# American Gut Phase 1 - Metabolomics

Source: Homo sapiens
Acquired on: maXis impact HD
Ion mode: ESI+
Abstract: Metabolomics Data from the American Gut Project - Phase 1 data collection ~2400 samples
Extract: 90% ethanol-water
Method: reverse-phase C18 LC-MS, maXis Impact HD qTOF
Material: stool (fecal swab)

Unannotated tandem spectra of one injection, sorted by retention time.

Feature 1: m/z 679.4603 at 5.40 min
87.042[0.010], 89.056[0.016], 117.090[0.018], 121.026[0.013], 133.081[0.016], 133.098[0.015], 146.095[0.014], 159.119[0.012], 161.084[0.010], 186.094[0.010], 191.125[0.010], 199.177[0.010], 202.997[0.010], 233.174[0.012], 257.193[0.012], 329.171[0.012], 330.206[0.021], 337.168[0.010], 347.674[0.013], 353.174[0.021], 357.145[0.015], 369.736[0.011], 371.162[0.014], 391.336[0.014], 404.261[0.010], 523.299[0.014], 543.295[0.014], 557.292[0.015], 559.270[0.024], 559.318[0.016], 560.279[0.010], 590.369[0.012], 609.256[0.014], 650.306[0.011], 676.743[0.013], 679.457[1.000]

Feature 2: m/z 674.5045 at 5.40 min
89.058[0.307], 117.091[0.300], 143.103[0.173], 168.107[0.207], 174.100[0.180], 175.134[0.340], 177.113[0.207], 184.070[0.240], 188.104[0.213], 193.048[0.227], 221.002[0.173], 221.145[0.200], 327.186[0.200], 344.144[0.213], 357.145[0.707], 357.221[0.167], 359.150[0.293], 360.150[0.233], 375.162[0.167], 377.154[0.220], 387.150[0.173], 417.251[0.313], 423.718[0.253], 438.267[0.180], 480.805[0.160], 577.383[0.167], 594.407[0.180], 607.293[0.180], 625.369[0.200], 634.412[0.167], 654.710[0.167], 657.469[0.553], 663.020[0.167], 671.460[0.180], 672.464[0.313], 674.502[1.000]

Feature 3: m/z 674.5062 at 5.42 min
89.059[0.761], 93.067[0.312], 101.094[0.284], 117.089[0.624], 119.084[0.229], 133.084[0.385], 147.118[0.220], 175.133[0.275], 177.116[0.220], 178.157[0.284], 184.074[0.761], 185.022[0.248], 185.050[0.284], 196.085[0.312], 203.055[0.257], 231.156[0.248], 255.174[0.220], 283.114[0.303], 355.162[0.266], 358.153[0.633], 359.152[0.725], 405.148[0.211], 422.769[0.239], 434.175[0.248], 483.084[0.229], 516.292[0.257], 525.306[0.229], 552.333[0.220], 563.287[0.257], 577.138[0.275], 584.005[0.284], 624.361[0.257], 653.435[0.257], 671.322[0.220], 671.381[0.440], 674.509[1.000]

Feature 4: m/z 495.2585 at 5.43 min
93.074[0.190], 107.087[0.130], 109.102[0.177], 121.103[0.143], 127.114[0.125], 139.072[0.117], 147.117[0.247], 175.149[0.177], 184.073[0.520], 197.241[0.117], 235.172[0.398], 253.159[0.121], 257.149[0.277], 295.141[0.134], 297.144[0.143], 317.183[0.316], 355.202[0.190], 356.241[0.169], 359.257[0.134], 363.023[0.143], 368.802[0.121], 375.225[0.398], 405.158[0.125], 415.230[0.273], 416.241[0.147], 423.172[0.160], 428.145[0.199], 436.065[0.151], 437.218[0.584], 438.207[0.195], 443.757[0.139], 445.172[0.151], 449.151[0.125], 492.309[0.130], 493.229[0.247], 495.263[1.000]

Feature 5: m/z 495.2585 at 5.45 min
81.073[0.093], 83.088[0.076], 89.056[0.058], 119.084[0.158], 155.099[0.059], 173.137[0.058], 175.147[0.121], 176.154[0.102], 181.114[0.058], 184.072[0.137], 188.103[0.058], 235.172[0.069], 236.172[0.078], 237.169[0.058], 248.148[0.069], 257.148[0.095], 285.138[0.082], 294.280[0.072], 315.193[0.078], 317.176[0.080], 317.211[0.059], 332.188[0.061], 335.016[0.065], 355.210[0.059], 356.220[0.109], 371.136[0.082], 375.208[0.095], 377.203[0.150], 387.149[0.124], 415.231[0.187], 424.175[0.067], 435.229[0.141], 437.219[0.115], 471.151[0.095], 493.239[0.102], 495.256[1.000]

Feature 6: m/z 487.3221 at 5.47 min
79.050[0.088], 81.069[0.125], 87.040[0.111], 97.103[0.091], 108.091[0.125], 113.058[0.084], 128.063[0.081], 129.068[0.084], 131.080[0.091], 133.103[0.081], 145.102[0.098], 147.122[0.111], 154.934[0.125], 161.135[0.111], 175.021[0.081], 175.150[0.104], 177.129[0.104], 199.125[0.081], 213.041[0.091], 225.002[0.135], 237.024[0.118], 244.090[0.094], 250.196[0.094], 251.092[0.084], 309.120[0.088], 353.251[0.094], 358.194[0.121], 365.240[0.118], 383.158[0.118], 401.163[0.158], 415.230[0.088], 419.169[0.212], 421.138[0.199], 444.144[0.182], 467.306[0.088], 487.322[1.000]

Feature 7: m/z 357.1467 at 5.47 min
91.054[0.038], 92.058[0.022], 121.108[0.031], 135.114[0.023], 136.123[0.029], 147.048[0.035], 153.023[0.040], 177.124[0.023], 185.061[0.030], 189.123[0.033], 191.172[0.033], 204.150[0.026], 227.151[0.031], 247.977[0.031], 263.233[0.021], 274.047[0.029], 297.186[0.024], 313.189[0.038], 314.190[0.072], 315.154[0.026], 315.187[0.057], 332.171[0.026], 332.202[0.025], 336.037[0.019], 339.249[0.020], 341.250[0.052], 355.240[0.037], 355.284[0.027], 357.146[1.000]

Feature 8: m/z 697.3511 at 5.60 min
133.083[0.124], 138.077[0.092], 166.093[0.065], 177.081[0.082], 187.144[0.065], 195.123[0.104], 199.129[0.067], 203.105[0.077], 204.139[0.052], 209.178[0.065], 214.886[0.057], 217.193[0.077], 219.079[0.057], 287.159[0.062], 320.144[0.060], 335.999[0.117], 349.172[0.055], 357.142[0.146], 357.167[0.159], 371.162[1.000], 372.165[0.271], 373.156[0.144], 385.189[0.052], 391.031[0.060], 391.164[0.124], 394.247[0.057], 399.995[0.077], 405.150[0.052], 533.365[0.089], 551.730[0.136], 635.260[0.060], 674.726[0.082], 688.733[0.077], 690.419[0.067], 694.476[0.089], 697.358[0.089]

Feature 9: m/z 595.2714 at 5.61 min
85.097[0.123], 86.097[0.088], 104.113[0.104], 110.102[0.098], 118.086[0.120], 119.086[0.110], 144.107[0.082], 148.123[0.129], 149.132[0.085], 156.072[0.101], 171.099[0.085], 188.098[0.079], 213.144[0.079], 213.167[0.095], 269.190[0.110], 270.996[0.091], 272.262[0.104], 279.163[0.110], 283.023[0.104], 294.703[0.098], 326.246[0.082], 349.885[0.101], 355.257[0.120], 365.127[0.085], 415.203[0.196], 469.942[0.107], 535.252[0.211], 536.267[0.161], 571.671[0.142], 579.352[0.082], 579.412[0.095], 589.273[0.101], 592.210[0.136], 592.463[0.114], 593.467[0.104], 595.269[1.000]

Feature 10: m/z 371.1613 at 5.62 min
79.052[0.055], 83.086[0.070], 86.095[0.073], 97.095[0.065], 125.100[0.100], 131.083[0.045], 153.092[0.075], 171.010[0.043], 185.213[0.048], 191.173[0.078], 195.104[0.080], 199.097[0.050], 207.178[0.070], 213.164[0.068], 253.151[0.060], 268.267[0.058], 293.209[0.058], 298.846[0.050], 310.190[0.060], 328.202[0.080], 330.191[0.048], 346.206[0.048], 354.289[0.045], 369.153[0.065], 371.165[1.000]

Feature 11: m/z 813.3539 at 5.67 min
98.985[0.055], 119.084[0.065], 139.082[0.057], 141.071[0.067], 171.119[0.059], 183.118[0.113], 184.120[0.057], 193.057[0.067], 195.117[0.186], 196.122[0.121], 201.097[0.065], 239.184[0.059], 251.181[0.218], 252.178[0.095], 291.210[0.065], 308.216[0.075], 312.185[0.059], 321.145[0.055], 371.228[0.067], 379.250[0.059], 453.248[0.077], 485.221[0.065], 495.222[0.061], 511.272[0.061], 693.347[0.117], 695.294[0.057], 751.321[0.109], 752.348[0.061], 753.322[0.125], 753.339[0.127], 754.340[0.101], 755.277[0.067], 810.266[0.059], 810.380[0.093], 811.383[0.287], 813.354[1.000]

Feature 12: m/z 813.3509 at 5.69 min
89.054[0.063], 119.090[0.052], 129.062[0.059], 131.083[0.046], 133.084[0.082], 167.085[0.099], 171.113[0.075], 183.116[0.068], 184.067[0.074], 186.118[0.057], 197.135[0.105], 210.101[0.046], 251.173[0.062], 277.173[0.057], 311.198[0.110], 312.215[0.047], 371.183[0.046], 410.368[0.047], 451.240[0.081], 453.259[0.059], 513.201[0.063], 515.306[0.053], 629.291[0.065], 631.300[0.068], 633.295[0.059], 637.890[0.071], 691.323[0.059], 694.296[0.050], 747.301[0.097], 751.364[0.107], 753.332[0.156], 755.346[0.049], 809.388[0.056], 810.988[0.053], 811.372[0.483], 813.355[1.000]

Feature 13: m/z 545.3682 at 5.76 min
95.084[0.064], 110.104[0.057], 133.081[0.075], 151.152[0.054], 154.941[0.088], 157.865[0.054], 178.124[0.049], 199.171[0.067], 202.956[0.057], 216.161[0.064], 217.167[0.046], 229.177[0.070], 243.162[0.052], 261.169[0.082], 278.082[0.052], 290.924[0.062], 299.256[0.057], 303.230[0.106], 313.235[0.080], 341.141[0.049], 349.279[0.057], 371.163[0.067], 385.150[0.049], 415.188[0.070], 425.257[0.059], 433.209[0.049], 443.302[0.062], 486.304[0.057], 504.318[0.077], 505.778[0.057], 522.294[0.072], 525.162[0.059], 536.822[0.070], 542.300[0.057], 542.390[0.052], 545.373[1.000]

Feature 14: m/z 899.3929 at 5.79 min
113.063[0.092], 118.086[0.081], 135.081[0.084], 147.117[0.078], 151.073[0.073], 165.069[0.122], 177.106[0.100], 181.101[0.124], 183.114[0.092], 197.129[0.130], 208.132[0.081], 221.140[0.127], 249.160[0.111], 277.191[0.135], 285.141[0.092], 313.271[0.108], 323.201[0.084], 357.241[0.086], 364.261[0.076], 371.167[0.132], 556.332[0.100], 603.346[0.073], 677.243[0.073], 677.352[0.097], 711.291[0.092], 719.330[0.114], 752.093[0.073], 755.076[0.078], 778.385[0.078], 779.364[0.165], 818.416[0.103], 820.601[0.143], 839.378[0.154], 855.521[0.078], 897.409[0.200], 899.396[1.000]

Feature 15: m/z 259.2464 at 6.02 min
113.093[0.044], 135.114[0.040], 167.060[0.082], 189.109[0.042], 212.233[0.107], 223.147[0.063], 229.920[0.054], 230.247[1.000], 231.253[0.241], 232.253[0.048], 240.235[0.557], 240.793[0.046], 241.244[0.161], 248.963[0.069], 259.247[0.805]

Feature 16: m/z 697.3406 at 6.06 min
120.086[0.051], 129.068[0.052], 133.102[0.067], 142.085[0.056], 149.134[0.059], 169.095[0.052], 177.112[0.064], 201.163[0.057], 209.135[0.051], 221.132[0.121], 225.095[0.077], 311.178[0.051], 315.225[0.074], 341.184[0.054], 395.258[0.059], 397.237[0.115], 455.262[0.072], 457.253[0.057], 516.308[0.090], 517.279[0.092], 575.314[0.125], 575.347[0.116], 577.288[0.054], 577.343[0.054], 578.311[0.052], 623.749[0.059], 634.333[0.056], 635.353[0.190], 636.331[0.067], 636.372[0.052], 637.328[0.287], 638.333[0.082], 694.344[0.052], 695.104[0.059], 695.363[0.570], 697.346[1.000]

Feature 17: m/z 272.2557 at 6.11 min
81.063[0.057], 86.061[0.034], 158.958[0.037], 165.125[0.039], 168.093[0.035], 185.129[0.044], 186.878[0.035], 190.134[0.044], 212.238[0.147], 228.207[0.032], 230.247[1.000], 231.255[0.105], 232.256[0.030], 254.249[0.118], 255.258[0.034], 272.258[0.625]

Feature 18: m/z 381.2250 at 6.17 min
95.084[0.041], 109.099[0.051], 113.098[0.043], 121.063[0.040], 151.151[0.032], 161.999[0.036], 179.186[0.041], 185.026[0.043], 196.990[0.032], 199.041[0.030], 205.976[0.047], 222.972[0.032], 227.064[0.040], 261.185[0.033], 321.203[0.218], 322.216[0.038], 341.210[0.054], 342.212[0.036], 359.219[0.036], 363.696[0.035], 364.435[0.059], 366.209[0.030], 379.003[0.036], 379.243[0.055], 381.228[1.000]

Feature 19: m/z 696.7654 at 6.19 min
85.099[0.258], 89.059[0.662], 117.090[0.129], 121.064[0.121], 131.084[0.128], 133.084[0.768], 155.098[0.142], 177.112[0.329], 188.103[0.221], 190.119[0.111], 199.125[0.201], 247.204[0.409], 254.139[0.115], 255.214[0.109], 256.215[0.109], 289.188[0.144], 291.229[0.168], 330.737[0.105], 396.775[0.120], 407.205[0.189], 451.231[0.201], 457.262[0.120], 495.261[0.149], 577.295[0.430], 578.306[0.107], 637.313[0.379], 638.330[0.226], 689.096[0.112], 689.445[0.212], 690.093[0.144], 690.743[0.136], 691.079[0.280], 693.126[0.133], 694.779[0.543], 695.105[0.596], 696.759[1.000]

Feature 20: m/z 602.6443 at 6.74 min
89.058[0.637], 127.151[0.160], 131.073[0.245], 133.088[0.992], 144.076[0.384], 146.090[0.266], 166.092[0.160], 168.111[0.219], 177.113[1.000], 188.101[0.283], 221.137[0.300], 232.130[0.232], 254.148[0.249], 279.820[0.165], 324.183[0.287], 330.243[0.198], 331.179[0.219], 363.200[0.198], 377.054[0.194], 402.257[0.181], 482.260[0.169], 520.238[0.169], 550.319[0.194], 557.245[0.160], 564.913[0.203], 582.851[0.177], 584.447[0.203], 588.018[0.160], 593.918[0.203], 598.373[0.156], 599.380[0.215], 600.379[0.169], 600.482[0.430]

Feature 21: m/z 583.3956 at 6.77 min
80.055[0.028], 85.100[0.032], 89.059[0.080], 113.131[0.031], 121.098[0.032], 123.119[0.026], 133.084[0.153], 147.119[0.038], 168.105[0.040], 177.111[0.085], 188.103[0.043], 221.143[0.032], 232.128[0.030], 276.158[0.045], 308.237[0.034], 325.278[0.027], 341.243[0.033], 375.197[0.036], 401.263[0.095], 402.265[0.032], 461.285[0.192], 462.295[0.051], 521.305[0.233], 522.314[0.048], 523.360[0.029], 564.069[0.026], 574.385[0.040], 574.876[0.030], 575.382[0.034], 580.360[0.043], 580.421[0.048], 581.329[1.000], 581.407[0.034], 583.398[0.188]

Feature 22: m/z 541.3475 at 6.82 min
83.084[0.032], 89.060[0.146], 102.069[0.025], 117.086[0.028], 124.080[0.032], 131.068[0.041], 133.084[0.141], 144.077[0.075], 177.112[0.112], 188.105[0.039], 191.099[0.027], 242.282[0.028], 243.124[0.029], 254.140[0.032], 315.294[0.027], 345.244[0.028], 359.097[0.028], 364.247[0.025], 366.373[0.047], 367.393[0.032], 411.749[0.030], 530.353[0.167], 530.848[0.055], 538.353[0.024], 538.874[0.090], 539.275[0.025], 539.335[0.029], 539.378[0.082], 539.582[0.034], 539.768[0.025], 541.347[1.000]

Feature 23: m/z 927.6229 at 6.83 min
85.100[0.017], 87.043[0.008], 89.059[0.023], 90.063[0.007], 119.081[0.007], 134.087[0.012], 145.103[0.009], 161.129[0.010], 177.114[0.012], 201.158[0.007], 211.152[0.009], 505.305[0.007], 565.350[0.016], 566.358[0.007], 623.392[0.010], 625.372[0.023], 658.097[0.007], 683.411[0.007], 685.398[0.026], 687.410[0.007], 745.417[0.018], 746.424[0.019], 805.434[0.017], 806.441[0.009], 865.453[0.038], 866.458[0.031], 923.492[0.030], 923.586[0.009], 923.671[0.078], 924.503[0.039], 924.667[0.046], 925.479[0.202], 925.638[0.013], 925.682[0.012], 925.886[0.007], 927.622[1.000]

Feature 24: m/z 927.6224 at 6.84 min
87.043[0.008], 89.057[0.016], 133.083[0.014], 135.100[0.008], 169.097[0.007], 177.110[0.014], 181.111[0.006], 221.164[0.007], 445.313[0.010], 505.330[0.011], 521.352[0.008], 535.435[0.007], 566.356[0.007], 625.371[0.029], 626.375[0.011], 685.390[0.031], 686.414[0.010], 703.952[0.007], 711.836[0.006], 745.408[0.015], 746.422[0.011], 805.439[0.024], 863.475[0.011], 865.447[0.032], 866.456[0.023], 867.473[0.007], 906.667[0.006], 923.518[0.016], 923.671[0.088], 924.058[0.007], 924.516[0.026], 924.681[0.044], 925.301[0.008], 925.480[0.176], 925.666[0.016], 927.624[1.000]

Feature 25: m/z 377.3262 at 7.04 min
77.003[0.072], 85.101[0.235], 89.058[1.000], 99.111[0.148], 100.119[0.090], 107.059[0.066], 107.073[0.081], 120.079[0.120], 133.083[0.708], 134.083[0.072], 135.147[0.054], 149.128[0.081], 151.093[0.072], 155.011[0.175], 170.050[0.069], 177.110[0.265], 183.210[0.175], 191.183[0.054], 195.092[0.084], 195.121[0.922], 227.249[0.108], 228.248[0.063], 245.150[0.054], 255.233[0.220], 271.264[0.111], 304.133[0.093], 315.256[0.069], 333.243[0.090], 355.879[0.054], 375.305[0.063], 377.324[0.603]

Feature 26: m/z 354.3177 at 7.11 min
75.023[0.339], 77.006[0.109], 81.070[0.127], 99.061[0.533], 104.104[0.164], 127.090[0.146], 137.095[0.164], 139.107[0.230], 153.159[0.176], 161.120[0.109], 165.063[0.146], 193.013[0.139], 207.173[0.097], 264.247[0.151], 268.297[0.133], 286.261[0.139], 289.263[0.139], 294.276[0.109], 295.284[0.230], 313.291[0.309], 331.303[1.000], 332.248[0.103], 332.309[0.358], 337.220[0.115], 350.315[0.121], 352.321[0.200], 354.320[0.491]

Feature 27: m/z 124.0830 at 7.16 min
79.054[0.031], 106.027[0.041], 124.085[1.000]

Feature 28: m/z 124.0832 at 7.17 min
83.059[0.096], 95.062[0.036], 124.086[1.000]

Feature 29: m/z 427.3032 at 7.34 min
85.026[0.059], 89.058[0.033], 98.983[0.027], 130.862[0.037], 144.092[0.023], 160.819[0.027], 161.126[0.024], 173.013[0.022], 183.167[0.033], 191.179[0.023], 264.160[0.024], 280.282[0.031], 285.177[0.027], 293.071[0.025], 307.264[0.019], 323.260[0.018], 327.328[0.031], 334.167[0.024], 369.301[0.039], 371.243[0.022], 380.308[0.016], 381.119[0.018], 417.311[0.029], 425.219[0.016], 425.299[0.017], 427.303[1.000]

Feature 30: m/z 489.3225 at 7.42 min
83.082[0.019], 85.100[0.063], 89.059[0.144], 102.070[0.016], 111.073[0.019], 117.089[0.015], 124.080[0.018], 133.085[0.167], 144.077[0.048], 155.097[0.042], 166.089[0.038], 177.111[0.102], 178.118[0.023], 188.103[0.031], 210.115[0.044], 211.243[0.024], 221.139[0.024], 232.129[0.030], 254.140[0.060], 276.152[0.026], 283.263[0.025], 309.191[0.015], 337.253[0.020], 373.215[0.101], 373.714[0.026], 384.235[0.014], 385.243[0.015], 478.330[0.068], 478.834[0.045], 479.330[0.027], 486.845[0.046], 487.323[0.023], 487.348[0.033], 489.324[1.000]

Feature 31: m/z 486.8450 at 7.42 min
89.059[1.000], 113.129[0.123], 124.084[0.151], 133.085[0.489], 144.077[0.213], 155.182[0.080], 166.090[0.219], 177.112[0.375], 188.103[0.226], 210.115[0.428], 221.136[0.078], 232.134[0.139], 254.144[0.273], 276.162[0.085], 283.259[0.105], 289.157[0.094], 293.223[0.123], 299.296[0.236], 333.189[0.073], 337.249[0.080], 362.226[0.082], 373.219[0.211], 373.718[0.195], 377.216[0.181], 419.227[0.082], 441.321[0.099], 478.332[0.487], 478.835[0.300], 479.365[0.094], 485.343[0.210], 486.843[0.083]

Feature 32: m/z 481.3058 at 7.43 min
83.051[0.023], 85.103[0.039], 89.058[0.124], 90.060[0.031], 99.118[0.045], 133.086[0.179], 144.076[0.137], 146.094[0.024], 166.086[0.025], 177.110[0.041], 188.103[0.060], 210.113[0.022], 221.143[0.024], 232.152[0.040], 245.132[0.025], 283.164[0.051], 283.262[0.353], 315.230[0.030], 375.201[0.031], 377.228[0.032], 385.322[0.022], 400.274[0.027], 405.351[0.031], 415.226[0.023], 421.250[0.034], 443.347[0.036], 466.402[0.025], 475.854[0.024], 476.772[0.031], 478.323[0.041], 479.340[0.068], 481.307[1.000]

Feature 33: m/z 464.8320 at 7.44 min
84.993[0.081], 85.100[0.149], 89.059[1.000], 98.984[0.220], 102.072[0.124], 117.092[0.167], 124.077[0.086], 133.085[0.912], 155.096[0.157], 166.088[0.198], 175.138[0.078], 177.111[0.635], 188.074[0.094], 188.102[0.357], 199.124[0.099], 210.113[0.175], 232.126[0.127], 265.172[0.152], 276.156[0.116], 291.184[0.084], 315.729[0.091], 333.189[0.104], 345.238[0.086], 349.985[0.127], 351.204[0.752], 351.692[0.200], 352.202[0.132], 362.059[0.101], 377.218[0.096], 453.828[0.084], 456.316[0.314], 456.822[0.154], 457.321[0.089], 464.834[0.149]

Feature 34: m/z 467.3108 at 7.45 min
85.103[0.018], 89.059[0.122], 122.064[0.013], 124.079[0.032], 133.084[0.111], 144.078[0.019], 146.089[0.013], 166.091[0.030], 177.112[0.070], 178.113[0.018], 188.101[0.027], 210.115[0.019], 219.117[0.016], 232.131[0.014], 276.161[0.013], 283.264[0.033], 286.243[0.013], 318.216[0.022], 351.204[0.038], 351.703[0.035], 352.208[0.015], 456.165[0.013], 456.260[0.018], 456.322[0.056], 456.824[0.079], 457.312[0.031], 464.845[0.021], 465.315[0.014], 467.311[1.000]

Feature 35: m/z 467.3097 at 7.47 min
89.057[0.100], 99.122[0.032], 113.131[0.045], 117.089[0.090], 133.086[0.083], 144.078[0.096], 151.102[0.034], 166.093[0.026], 177.110[0.059], 188.102[0.048], 189.105[0.027], 199.126[0.027], 200.157[0.032], 207.051[0.028], 210.088[0.028], 210.114[0.029], 211.005[0.025], 232.135[0.047], 303.143[0.034], 307.173[0.028], 327.327[0.026], 351.203[0.048], 351.712[0.042], 352.216[0.031], 401.262[0.027], 422.366[0.024], 456.317[0.089], 459.068[0.027], 459.290[0.030], 467.311[1.000]

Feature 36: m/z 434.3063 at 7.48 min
83.082[0.065], 86.033[0.075], 89.062[0.084], 97.098[0.058], 98.984[1.000], 99.119[0.058], 102.065[0.044], 111.122[0.110], 116.999[0.054], 117.079[0.049], 138.987[0.061], 144.074[0.058], 154.164[0.051], 156.994[0.056], 168.038[0.037], 177.117[0.107], 178.117[0.070], 179.124[0.061], 210.103[0.058], 219.106[0.065], 255.141[0.063], 255.229[0.079], 275.194[0.061], 284.269[0.042], 296.696[0.065], 317.244[0.040], 337.248[0.068], 352.187[0.037], 375.279[0.047], 377.267[0.156], 388.352[0.047], 406.125[0.103], 415.149[0.058], 432.257[0.072], 432.451[0.079]

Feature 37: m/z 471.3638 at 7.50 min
81.066[0.045], 88.075[0.028], 89.062[0.042], 136.116[0.033], 151.146[0.047], 160.095[0.038], 167.104[0.043], 168.109[0.066], 177.115[0.078], 181.100[0.033], 188.101[0.038], 191.177[0.052], 219.208[0.052], 224.186[0.028], 240.272[0.047], 243.065[0.045], 289.209[0.050], 354.283[0.056], 358.266[0.052], 399.729[0.038], 408.273[0.030], 423.372[0.071], 429.265[0.030], 443.142[0.028], 451.472[0.043], 452.701[0.083], 468.306[0.130], 468.805[0.052], 469.451[0.061], 471.367[1.000]

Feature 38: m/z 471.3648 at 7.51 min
85.028[0.020], 89.052[0.020], 99.080[0.020], 99.112[0.021], 109.098[0.048], 111.114[0.023], 115.077[0.018], 121.100[0.028], 133.089[0.036], 134.059[0.018], 166.126[0.030], 187.078[0.024], 194.945[0.020], 210.119[0.023], 215.968[0.021], 219.213[0.027], 227.068[0.025], 258.258[0.025], 284.262[0.014], 287.139[0.026], 288.281[0.018], 289.295[0.018], 309.272[0.020], 323.242[0.037], 347.106[0.020], 348.235[0.022], 406.393[0.016], 427.270[0.017], 469.263[0.020], 469.331[0.051], 471.360[1.000]

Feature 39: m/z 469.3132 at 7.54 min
86.097[0.015], 93.070[0.021], 109.097[0.014], 115.111[0.011], 121.014[0.009], 122.968[0.018], 131.104[0.010], 141.161[0.016], 152.067[0.014], 235.164[0.013], 257.253[0.022], 271.261[0.014], 275.257[0.012], 283.260[0.013], 289.163[0.027], 303.128[0.014], 314.248[0.020], 369.337[0.010], 369.383[0.016], 407.280[0.010], 411.314[0.014], 427.320[0.015], 429.284[0.011], 448.893[0.018], 449.387[0.033], 450.389[0.019], 451.351[0.009], 451.386[0.010], 463.808[0.015], 466.319[0.023], 466.805[0.018], 467.331[0.020], 469.315[1.000]

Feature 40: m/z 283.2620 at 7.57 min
87.043[0.052], 89.057[0.084], 97.087[0.052], 141.157[0.069], 153.124[0.040], 239.237[0.077], 241.860[0.054], 242.253[0.069], 281.290[0.059], 283.266[1.000]
